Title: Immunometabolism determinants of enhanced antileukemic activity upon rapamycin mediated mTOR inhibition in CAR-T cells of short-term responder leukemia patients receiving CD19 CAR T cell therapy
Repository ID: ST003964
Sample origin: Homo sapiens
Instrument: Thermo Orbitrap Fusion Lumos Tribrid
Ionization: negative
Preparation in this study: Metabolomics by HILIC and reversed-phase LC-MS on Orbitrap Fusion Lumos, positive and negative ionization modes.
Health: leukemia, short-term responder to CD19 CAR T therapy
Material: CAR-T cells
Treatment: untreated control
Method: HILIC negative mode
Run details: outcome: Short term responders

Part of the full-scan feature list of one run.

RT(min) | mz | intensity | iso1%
11.94 | 87.0088 | 4.5e5 | -
11.94 | 75.0088 | 3.6e5 | -
11.94 | 74.0247 | 2.6e5 | -
11.94 | 101.0244 | 2.3e5 | -
11.94 | 186.0384 | 2.1e5 | -
11.94 | 225.0616 | 1.5e5 | -
11.94 | 222.0619 | 1.3e5 | -
11.94 | 99.0088 | 1.3e5 | -
11.94 | 278.0258 | 8.8e4 | -
11.94 | 88.0404 | 4.4e4 | -
11.94 | 125.0244 | 1.1e5 | -
11.94 | 276.9428 | 9.7e4 | -
11.94 | 359.1197 | 9.6e4 | -
11.94 | 336.9642 | 9.6e4 | 30
11.94 | 221.0122 | 7.9e4 | -
11.94 | 130.0510 | 7.5e4 | -
11.94 | 418.9132 | 5.1e4 | -
11.95 | 253.0864 | 4.3e5 | 9
11.95 | 254.9610 | 3.1e5 | -
11.95 | 209.0601 | 1.1e5 | -
11.95 | 336.9099 | 8.9e4 | 19
11.95 | 335.0896 | 5.0e4 | -
11.95 | 152.9863 | 4.5e4 | -
11.95 | 159.0299 | 4.5e4 | -
11.97 | 311.1098 | 1.4e5 | -
11.97 | 358.9461 | 6.6e4 | -
11.97 | 141.0108 | 4.8e4 | -
11.98 | 188.0565 | 1.2e5 | -
11.98 | 278.9981 | 5.1e4 | -
11.99 | 258.0707 | 1.5e5 | -
11.99 | 299.0974 | 8.9e4 | -
11.99 | 248.9734 | 6.5e4 | -
12.00 | 189.0049 | 5.1e4 | -
12.00 | 246.9870 | 4.6e4 | -
12.01 | 113.0357 | 5.5e5 | 6
12.01 | 285.0816 | 4.0e5 | 9
12.01 | 114.0197 | 2.9e5 | -
12.01 | 115.0401 | 2.0e5 | -
12.01 | 295.0524 | 1.1e5 | -
12.01 | 95.0251 | 8.6e4 | -
12.01 | 251.0051 | 7.1e4 | -
12.01 | 141.0227 | 6.1e4 | -
12.01 | 289.0355 | 5.1e4 | -
12.01 | 288.9466 | 4.8e4 | -
12.02 | 280.1038 | 6.3e4 | -
12.02 | 355.9781 | 6.3e4 | -
12.02 | 286.9508 | 4.9e4 | -
12.02 | 368.0841 | 3.1e5 | 11
12.03 | 305.0115 | 4.0e5 | 12
12.03 | 388.0140 | 2.1e5 | 13
12.03 | 451.0868 | 1.6e5 | -
12.03 | 378.0550 | 1.3e5 | -
12.03 | 182.0223 | 1.2e5 | -
12.03 | 465.9913 | 8.6e4 | 21
12.03 | 334.0077 | 8.1e4 | -
12.03 | 140.0118 | 7.2e4 | -
12.03 | 450.0874 | 6.4e4 | -
12.03 | 364.9782 | 4.9e4 | -
12.04 | 200.0330 | 1.3e5 | -
12.04 | 382.9889 | 9.5e4 | 21
12.05 | 167.9972 | 6.0e4 | -
12.06 | 195.0508 | 1.2e5 | -
12.06 | 146.9660 | 9.6e4 | -
12.07 | 237.9495 | 8.2e4 | -
12.07 | 131.0825 | 7.5e4 | -
12.09 | 370.8688 | 1.5e5 | -
12.09 | 174.0884 | 9.0e4 | -
12.09 | 216.0237 | 6.1e4 | -
12.10 | 236.9713 | 2.4e5 | -
12.10 | 328.9591 | 6.6e4 | -
12.10 | 98.9720 | 5.5e5 | -
12.10 | 94.9806 | 2.4e5 | -
12.10 | 312.8988 | 6.8e4 | -
12.10 | 414.8873 | 4.8e4 | -
12.11 | 96.9763 | 4.7e5 | -
12.11 | 292.9459 | 2.7e5 | -
12.11 | 484.1545 | 1.0e5 | 21
12.11 | 213.0170 | 8.0e4 | -
12.11 | 269.0392 | 7.0e4 | -
12.11 | 158.9932 | 5.4e4 | -
12.12 | 292.8915 | 5.3e5 | -
12.12 | 288.9689 | 2.0e5 | -
12.12 | 288.9088 | 2.0e5 | -
12.12 | 374.8947 | 1.1e5 | 25
12.12 | 176.9495 | 9.4e4 | -
12.12 | 294.8883 | 7.3e4 | -
12.12 | 506.1365 | 6.4e4 | -
12.12 | 155.9470 | 5.7e4 | -
12.12 | 364.8894 | 5.2e4 | -
12.12 | 290.9422 | 4.8e4 | -
12.12 | 214.9685 | 4.5e4 | -
12.13 | 293.8911 | 1.0e5 | -
12.13 | 197.0068 | 1.0e5 | -
12.13 | 311.9018 | 8.9e4 | -
12.13 | 396.9310 | 6.9e4 | 17
12.13 | 315.9275 | 6.7e4 | -
12.13 | 141.0234 | 6.0e4 | -
12.13 | 76.9700 | 5.8e4 | -
12.13 | 71.0138 | 5.8e4 | -
12.13 | 262.9896 | 5.3e4 | -
12.13 | 434.8614 | 4.8e4 | 27
12.14 | 174.9541 | 4.5e5 | -
12.14 | 234.9211 | 3.3e5 | -
12.14 | 314.9281 | 2.6e5 | -
12.14 | 156.9975 | 2.6e5 | -
12.14 | 334.9386 | 1.5e5 | -
12.14 | 260.9753 | 6.2e4 | -
12.14 | 338.9641 | 5.5e4 | -
12.15 | 286.9119 | 4.4e5 | -
12.15 | 310.9021 | 4.1e5 | -
12.15 | 233.9243 | 3.0e5 | -
12.16 | 313.9311 | 1.3e5 | -
12.16 | 287.9116 | 6.6e4 | -
12.16 | 268.9014 | 5.4e4 | -
12.17 | 154.9474 | 5.6e5 | -
12.17 | 232.9789 | 4.6e5 | -
12.17 | 173.9575 | 3.1e5 | 16
12.17 | 235.9536 | 2.6e5 | -
12.17 | 299.0062 | 1.1e5 | -
12.17 | 165.0406 | 9.0e4 | -
12.17 | 233.9786 | 6.0e4 | -
12.19 | 116.9286 | 5.2e5 | -
12.19 | 147.0299 | 4.1e5 | -
12.19 | 131.0351 | 2.7e5 | -
12.19 | 115.0401 | 2.1e5 | -
12.20 | 466.0146 | 1.4e5 | -
12.20 | 532.0439 | 1.0e5 | 16
12.20 | 203.0310 | 7.2e4 | -
12.20 | 160.0252 | 4.5e4 | -
12.20 | 368.0377 | 2.5e5 | -
12.20 | 450.0409 | 2.1e5 | 14
12.20 | 444.0325 | 9.7e4 | -
12.20 | 461.9969 | 5.0e4 | -
12.21 | 96.9697 | 5.3e5 | -
12.21 | 424.0334 | 2.0e5 | 20
12.21 | 693.1196 | 8.6e4 | 32
12.21 | 715.1016 | 8.1e4 | 29
12.21 | 502.0105 | 5.6e4 | -
12.21 | 116.0354 | 5.2e4 | -
12.22 | 98.9720 | 4.2e5 | -
12.22 | 356.0411 | 9.7e4 | 23
12.22 | 173.0455 | 6.8e4 | -
12.23 | 171.0065 | 5.0e5 | 4
12.23 | 293.1760 | 3.2e5 | -
12.23 | 510.0619 | 2.0e5 | 18
12.23 | 429.0619 | 1.7e5 | 23
12.23 | 159.0663 | 7.3e4 | -
12.23 | 243.0622 | 7.2e4 | -
12.23 | 136.9912 | 5.2e4 | -
12.24 | 194.9059 | 1.9e5 | -
12.24 | 253.0095 | 6.5e4 | -
12.24 | 118.0227 | 6.1e4 | -
12.24 | 173.0819 | 4.4e4 | -
12.24 | 548.0177 | 4.4e4 | -
12.25 | 96.9763 | 4.0e5 | -
12.25 | 94.9807 | 2.7e5 | -
12.25 | 263.9399 | 9.7e4 | -
12.25 | 309.1710 | 5.5e4 | -
12.25 | 87.0452 | 5.4e4 | -
12.26 | 273.8911 | 5.1e4 | -
12.27 | 116.9286 | 5.6e5 | -
12.27 | 119.0170 | 5.2e5 | -
12.27 | 78.9591 | 4.1e5 | -
12.27 | 231.0875 | 6.0e4 | -
12.27 | 331.0718 | 5.1e4 | -
12.27 | 152.0024 | 4.8e4 | -
12.27 | 101.0245 | 5.3e5 | 5
12.27 | 201.0255 | 1.4e5 | -
12.27 | 93.0095 | 9.5e4 | -
12.28 | 173.0042 | 1.7e5 | -
12.28 | 209.9342 | 1.7e5 | -
12.28 | 404.0145 | 1.5e5 | -
12.28 | 263.9498 | 1.2e5 | -
12.28 | 166.9838 | 1.1e5 | -
12.28 | 220.9709 | 9.5e4 | -
12.28 | 134.0473 | 8.3e4 | -
12.28 | 130.9573 | 8.1e4 | -
12.28 | 380.9873 | 7.3e4 | -
12.28 | 175.0012 | 7.2e4 | -
12.28 | 670.0923 | 7.0e4 | -
12.28 | 156.0013 | 6.0e4 | -
12.28 | 211.9309 | 5.1e4 | -
12.30 | 116.9286 | 5.4e5 | -
12.30 | 175.0360 | 5.1e5 | 5
12.30 | 132.0303 | 3.5e5 | -
12.30 | 405.0317 | 2.0e5 | 10
12.30 | 129.0558 | 1.8e5 | -
12.30 | 401.0059 | 1.6e5 | 13
12.30 | 145.0508 | 1.5e5 | -
12.30 | 175.0612 | 6.8e4 | -
12.30 | 117.9287 | 6.2e4 | -
12.30 | 478.9832 | 5.9e4 | -
12.30 | 88.0405 | 5.7e4 | -
12.31 | 98.9720 | 4.1e5 | -
12.31 | 96.9763 | 4.0e5 | -
12.31 | 218.0064 | 8.1e4 | -
12.31 | 440.1325 | 6.3e4 | -
12.31 | 297.1531 | 5.9e4 | -
12.32 | 345.0106 | 5.6e5 | 10
12.32 | 427.0136 | 2.9e5 | 14
